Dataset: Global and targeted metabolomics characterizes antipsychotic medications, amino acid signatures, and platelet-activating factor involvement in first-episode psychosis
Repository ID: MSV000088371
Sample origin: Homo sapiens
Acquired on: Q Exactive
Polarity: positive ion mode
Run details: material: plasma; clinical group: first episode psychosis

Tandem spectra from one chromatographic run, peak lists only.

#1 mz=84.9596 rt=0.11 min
56.9651 999,
84.9596 177,
71.9519 122

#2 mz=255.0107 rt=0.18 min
56.9651 999,
250.0059 298,
231.9947 286,
55.9346 273,
72.9368 93,
213.9226 67,
57.0701 59,
73.9913 59,
51.0233 49,
57.9353 44

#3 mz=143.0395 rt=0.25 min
72.9372 999,
55.9347 971,
56.9425 490,
84.9597 467,
56.9651 453,
113.9638 330,
90.9477 328,
97.0076 239,
120.0236 173,
131.9743 169,
57.9352 153,
102.9702 140,
71.9520 72

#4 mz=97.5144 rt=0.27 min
55.9348 999,
56.9651 792,
72.9372 594,
90.9478 229,
56.9425 60,
71.9400 42

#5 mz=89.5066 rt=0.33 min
56.9651 999,
55.9348 247,
72.9372 206,
57.9352 45

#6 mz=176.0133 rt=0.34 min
55.9347 999,
56.9651 647,
57.0702 391,
97.0077 231,
72.9372 208,
146.9611 150,
128.9507 142,
90.9477 111,
125.0023 108,
53.0025 85,
73.9913 79,
71.9293 71,
125.9615 68,
51.0233 45,
50.0155 44,
135.9454 43

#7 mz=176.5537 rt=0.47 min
55.9347 999,
56.9651 840,
57.0701 564,
72.9370 299,
97.0077 213,
128.9507 159,
90.9476 157,
146.9615 86,
50.0155 71,
71.9294 65,
73.9916 59,
135.9449 53,
53.0026 50,
158.9603 49

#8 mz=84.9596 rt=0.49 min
56.9651 999,
84.9598 159,
71.9519 145

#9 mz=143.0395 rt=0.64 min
72.9372 999,
55.9347 933,
56.9425 485,
56.9651 483,
84.9597 459,
90.9477 308,
113.9639 286,
97.0077 249,
57.9351 205,
131.9739 169,
120.0233 141,
102.9703 134,
108.9585 82,
55.0546 82,
71.9520 43,
60.0446 40

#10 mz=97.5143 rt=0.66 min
55.9347 999,
56.9651 788,
72.9371 660,
90.9477 196,
56.9424 59

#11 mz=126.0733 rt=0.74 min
56.9651 999,
84.9597 700,
102.9703 216,
71.9519 132,
120.9809 105

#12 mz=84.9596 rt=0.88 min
56.9651 999,
84.9597 210,
71.9519 112

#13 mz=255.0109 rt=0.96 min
56.9651 999,
250.0057 353,
231.9951 343,
55.9347 182,
72.9373 92,
213.9231 50,
51.0234 46,
57.0701 41

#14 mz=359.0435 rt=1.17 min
359.0432 999,
96.9219 265,
269.0479 207,
62.9819 188,
199.9900 96,
132.0034 89,
112.8953 75,
204.0238 70,
301.0380 67,
232.8956 59,
114.8935 49,
255.0319 46,
257.0487 29,
270.0516 17,
185.9607 13,
257.8996 13,
66.0037 12,
71.0553 12,
332.3839 12,
91.9256 12,
111.8690 11

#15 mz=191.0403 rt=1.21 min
191.0402 999,
173.0295 122,
62.9820 105,
134.0197 33,
91.9223 21

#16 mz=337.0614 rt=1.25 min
337.0616 999,
132.0035 128,
204.0248 85,
146.0190 55,
138.0525 34,
203.0767 31,
279.0548 31,
175.0457 30,
233.0521 24,
178.0085 19,
280.0925 19,
216.1456 17,
273.9898 16,
62.9820 16,
192.0671 15,
72.0808 14,
298.1755 14,
118.9751 14,
168.8455 14

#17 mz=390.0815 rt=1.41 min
56.9651 999,
331.0445 416,
243.0647 108,
287.0545 70

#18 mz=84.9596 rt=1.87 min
56.9651 999,
84.9597 225,
71.9519 126

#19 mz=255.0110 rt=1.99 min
56.9651 999,
231.9954 347,
250.0056 293,
55.9347 123,
73.9912 65,
55.0545 44

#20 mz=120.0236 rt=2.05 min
97.0076 999,
120.0235 505,
56.9650 206,
50.0155 58,
53.0389 46,
60.9688 42

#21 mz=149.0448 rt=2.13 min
93.0366 999,
91.0575 721,
81.0002 560,
79.0211 539,
149.0450 472,
62.9899 273,
95.0159 228,
96.9951 218,
75.0261 195,
55.9346 181,
73.0467 160,
56.9651 91,
71.9294 89,
61.0107 73,
72.9371 71,
90.9476 67,
125.9612 63,
97.0076 62,
130.9662 56,
80.0207 44

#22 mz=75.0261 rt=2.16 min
62.9899 999,
56.9652 386,
75.0260 305,
55.6190 187,
55.5135 180,
53.8127 177,
56.6417 166

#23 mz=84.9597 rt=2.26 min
56.9651 999,
84.9596 210,
71.9519 106

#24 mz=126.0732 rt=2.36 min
56.9651 999,
84.9597 776,
102.9703 239,
71.9519 136,
120.9809 94,
93.0367 71

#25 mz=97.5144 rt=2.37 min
56.9651 999,
55.9347 683,
72.9372 460,
90.9477 246,
56.9425 58

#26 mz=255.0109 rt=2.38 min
56.9651 999,
250.0053 376,
231.9952 283,
55.9347 101,
73.9913 55,
51.0234 46

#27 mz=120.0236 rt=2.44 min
97.0077 999,
120.0235 401,
56.9652 154,
78.9970 42

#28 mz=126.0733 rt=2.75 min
56.9651 999,
84.9597 670,
102.9702 223,
71.9519 138,
120.9808 129,
93.0366 66

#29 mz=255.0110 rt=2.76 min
56.9651 999,
231.9954 350,
250.0065 248,
55.9347 138,
51.0233 52,
73.9911 48

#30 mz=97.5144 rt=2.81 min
56.9651 999,
55.9348 806,
72.9372 581,
90.9479 251,
56.9426 65

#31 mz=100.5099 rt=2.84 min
55.0546 999,
83.0855 756,
53.0026 103,
59.9302 45

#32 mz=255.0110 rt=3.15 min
56.9651 999,
250.0053 357,
231.9949 316,
55.9347 99,
73.9913 56

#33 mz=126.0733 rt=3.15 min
56.9651 999,
84.9597 705,
102.9703 218,
71.9520 120,
120.9808 117,
93.0368 65

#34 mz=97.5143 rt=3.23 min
55.9347 999,
56.9651 991,
72.9372 500,
90.9477 266,
56.9425 52

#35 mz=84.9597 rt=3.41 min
56.9651 999,
84.9595 199,
71.9520 174

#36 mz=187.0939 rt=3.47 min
55.9348 999,
56.9651 458,
57.0702 277,
72.9372 268,
187.0938 236,
90.9476 189,
163.9400 179,
181.9509 111,
123.9450 109,
56.9428 90

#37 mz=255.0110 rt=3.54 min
56.9651 999,
250.0059 294,
231.9951 257,
51.0234 102,
55.9347 55,
73.9914 53,
95.0495 45,
53.0389 45,
57.0702 44

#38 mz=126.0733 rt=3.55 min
56.9651 999,
84.9597 782,
102.9702 244,
71.9519 147,
120.9807 122,
93.0366 87

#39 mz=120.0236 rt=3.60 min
97.0077 999,
120.0238 476,
56.9651 176,
78.9972 50,
91.0547 49

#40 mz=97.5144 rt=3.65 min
56.9651 999,
55.9347 650,
72.9371 437,
90.9478 147

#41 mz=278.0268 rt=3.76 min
56.9651 999,
231.9942 491,
250.0054 439,
236.0716 312,
255.0121 76,
190.0155 74,
65.8873 69,
84.8718 67,
159.9177 63,
57.0702 58

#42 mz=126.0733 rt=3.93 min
56.9651 999,
84.9597 768,
102.9703 237,
120.9808 152,
71.9520 130,
93.0367 108

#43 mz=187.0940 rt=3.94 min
55.9347 999,
56.9651 449,
187.0940 268,
57.0701 266,
72.9371 247,
90.9478 176,
163.9400 58,
73.9913 47,
56.9426 45,
123.9455 42,
59.9306 42

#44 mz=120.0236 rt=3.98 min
97.0076 999,
120.0235 339,
56.9651 110,
78.9970 49,
91.9260 47,
65.0391 45,
84.8941 40

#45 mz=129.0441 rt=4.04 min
55.9348 999,
97.0077 891,
60.9580 163,
56.9651 112,
120.0235 108,
88.9525 103,
78.9970 86

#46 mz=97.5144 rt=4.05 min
56.9651 999,
55.9347 455,
72.9372 395,
90.9478 149

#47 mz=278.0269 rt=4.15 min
56.9651 999,
250.0054 479,
231.9944 325,
236.0711 225,
273.0226 84,
132.0653 53,
84.1161 50,
120.0794 47,
237.0956 43,
210.7738 42

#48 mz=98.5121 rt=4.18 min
56.9651 999,
55.9347 468,
72.9372 350,
65.9798 61,
57.9347 58,
66.0086 55,
50.0286 52

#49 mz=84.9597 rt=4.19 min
56.9651 999,
84.9597 149,
71.9519 140

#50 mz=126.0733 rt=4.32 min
56.9651 999,
84.9597 704,
102.9702 201,
71.9520 141,
93.0367 121,
120.9808 83

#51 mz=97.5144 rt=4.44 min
56.9651 999,
55.9348 347,
72.9372 257,
90.9478 122

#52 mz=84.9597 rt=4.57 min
56.9651 999,
84.9597 175,
71.9521 145

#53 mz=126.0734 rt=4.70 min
56.9651 999,
84.9597 732,
102.9703 222,
71.9519 141,
93.0368 134,
120.9810 94

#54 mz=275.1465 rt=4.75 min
275.1471 999,
56.9650 104,
150.1643 63,
130.1347 56,
143.8453 55,
70.8785 51

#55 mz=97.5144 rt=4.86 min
56.9651 999,
55.9348 333,
72.9372 300,
90.9477 115

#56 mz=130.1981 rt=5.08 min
57.0702 999,
74.0965 796,
53.0025 242

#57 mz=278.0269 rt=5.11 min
56.9651 999,
250.0059 598,
231.9950 437,
236.0715 172,
273.0208 70,
55.9348 55,
255.0112 54,
73.9913 51,
227.7612 43,
187.0284 41

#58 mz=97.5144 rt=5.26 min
56.9651 999,
55.9347 293,
72.9372 202,
90.9477 91

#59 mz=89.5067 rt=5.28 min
56.9651 999,
55.9347 283,
72.9371 262,
57.9352 42

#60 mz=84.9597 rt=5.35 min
56.9651 999,
84.9598 186,
71.9519 142
